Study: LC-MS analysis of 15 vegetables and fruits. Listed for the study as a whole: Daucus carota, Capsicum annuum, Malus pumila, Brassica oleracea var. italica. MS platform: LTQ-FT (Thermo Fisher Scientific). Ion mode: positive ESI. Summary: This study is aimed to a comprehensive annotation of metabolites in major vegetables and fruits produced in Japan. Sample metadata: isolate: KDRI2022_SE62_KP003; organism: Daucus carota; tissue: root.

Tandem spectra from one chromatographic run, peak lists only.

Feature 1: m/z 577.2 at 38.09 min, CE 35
414.3 324
415.2 340
462.9 558
479.7 352
538.9 340
551.0 354
552.7 472
557.9 440
559.2 999
567.8 372

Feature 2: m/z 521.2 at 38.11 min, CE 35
160.9 702
163.0 685
164.0 360
311.0 427
312.2 756
324.1 999
341.0 382
342.1 819
360.0 449
504.1 531

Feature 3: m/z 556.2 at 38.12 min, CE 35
161.1 55
311.1 143
323.2 64
341.0 383
342.1 208
358.7 93
503.2 56
521.0 999
522.0 445
539.2 86

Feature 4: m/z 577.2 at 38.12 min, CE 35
379.0 265
386.4 304
415.1 463
513.2 410
533.6 372
539.6 577
543.2 283
555.2 743
558.2 999
559.2 533

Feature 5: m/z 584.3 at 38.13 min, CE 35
187.1 126
216.9 83
279.0 92
291.2 140
311.1 832
323.2 814
341.1 999
358.9 392
421.1 92
520.8 331

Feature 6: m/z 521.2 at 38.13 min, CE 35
162.0 475
163.1 481
217.1 580
312.6 771
313.3 726
360.8 813
369.9 715
490.5 581
494.0 999
504.9 955

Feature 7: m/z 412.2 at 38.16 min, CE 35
132.9 80
162.8 59
232.8 241
241.2 64
258.5 323
259.2 61
263.0 428
295.0 999
394.1 477
394.9 978

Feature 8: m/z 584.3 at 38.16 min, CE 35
217.2 121
291.1 185
311.1 860
323.1 739
341.2 999
359.0 546
421.4 92
422.4 69
521.0 379
567.3 61

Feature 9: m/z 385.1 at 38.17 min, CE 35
223.0 999
367.2 75

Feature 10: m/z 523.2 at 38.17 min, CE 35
342.4 349
379.7 478
394.1 386
432.7 383
434.9 289
478.5 321
501.0 316
505.4 999
510.6 377
516.3 311

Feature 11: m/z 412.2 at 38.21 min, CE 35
132.8 42
162.8 55
232.8 170
258.7 294
262.9 493
294.9 999
394.7 914

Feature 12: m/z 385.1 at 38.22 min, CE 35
223.1 999
367.2 76

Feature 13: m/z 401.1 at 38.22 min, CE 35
200.9 362
269.1 209
288.3 198
303.1 999
345.3 212
355.2 341
356.2 225
357.3 298
382.2 352
383.2 779

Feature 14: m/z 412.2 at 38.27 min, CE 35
163.0 43
232.9 211
258.7 341
262.9 463
294.4 233
295.1 999
394.1 268
394.9 691

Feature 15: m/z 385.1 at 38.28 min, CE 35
223.0 999
265.1 56
295.2 44
367.1 156

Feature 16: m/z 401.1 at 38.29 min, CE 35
238.9 272
285.2 297
303.0 999
304.9 203
311.8 169
354.9 586
357.1 527
382.6 458
384.3 200
385.0 200

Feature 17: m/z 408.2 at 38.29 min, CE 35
155.1 999
183.0 243
200.7 775
246.1 277
345.1 127
363.0 175
390.1 286
391.3 134
398.8 192
399.9 185

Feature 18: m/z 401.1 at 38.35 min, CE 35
200.9 288
303.0 952
332.6 380
351.3 357
355.1 506
356.2 322
357.2 580
367.4 216
382.3 219
383.2 999

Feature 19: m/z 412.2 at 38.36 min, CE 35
203.0 326
262.8 211
263.9 337
294.9 560
296.0 917
301.2 312
395.2 664
396.0 999
403.8 294
405.8 199

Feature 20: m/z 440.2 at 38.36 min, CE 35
249.0 335
294.3 615
295.1 619
380.2 300
395.3 612
399.2 430
404.4 678
412.2 344
422.3 999
423.7 314

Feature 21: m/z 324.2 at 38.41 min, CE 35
268.2 999

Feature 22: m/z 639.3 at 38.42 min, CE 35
338.1 298
423.1 40
451.2 950
522.3 45
550.2 999

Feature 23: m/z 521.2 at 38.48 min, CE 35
160.8 743
245.1 538
298.1 765
315.2 684
341.1 999
389.1 562
431.5 438
486.4 392
489.5 543
497.3 879

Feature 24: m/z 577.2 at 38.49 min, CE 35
310.3 339
360.3 336
397.2 734
413.2 364
414.3 999
415.3 724
486.6 589
523.8 338
558.3 456
559.3 778

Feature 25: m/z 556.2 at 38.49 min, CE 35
312.1 128
323.3 145
324.3 209
341.3 411
342.1 513
377.1 122
395.1 98
520.3 147
521.4 999
522.1 439

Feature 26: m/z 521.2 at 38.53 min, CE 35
163.0 390
298.1 610
315.3 747
323.2 455
359.3 416
424.3 574
446.0 413
482.5 412
503.2 999
504.2 420

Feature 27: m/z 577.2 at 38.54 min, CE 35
331.9 313
361.1 264
403.3 298
414.3 385
415.3 558
420.8 249
514.1 310
535.8 332
558.2 916
559.2 999

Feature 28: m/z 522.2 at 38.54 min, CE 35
163.0 264
315.3 233
341.3 230
361.5 197
423.1 211
465.9 175
478.5 191
489.7 157
504.3 999
505.2 213

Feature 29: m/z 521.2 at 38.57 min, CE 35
315.1 708
323.3 638
355.6 517
360.4 725
371.3 628
375.0 661
461.6 999
478.0 795
485.6 555
502.3 712

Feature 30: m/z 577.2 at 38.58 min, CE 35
378.2 228
403.2 238
414.2 999
415.3 693
443.3 241
540.2 247
543.0 550
546.3 251
558.1 417
559.3 873
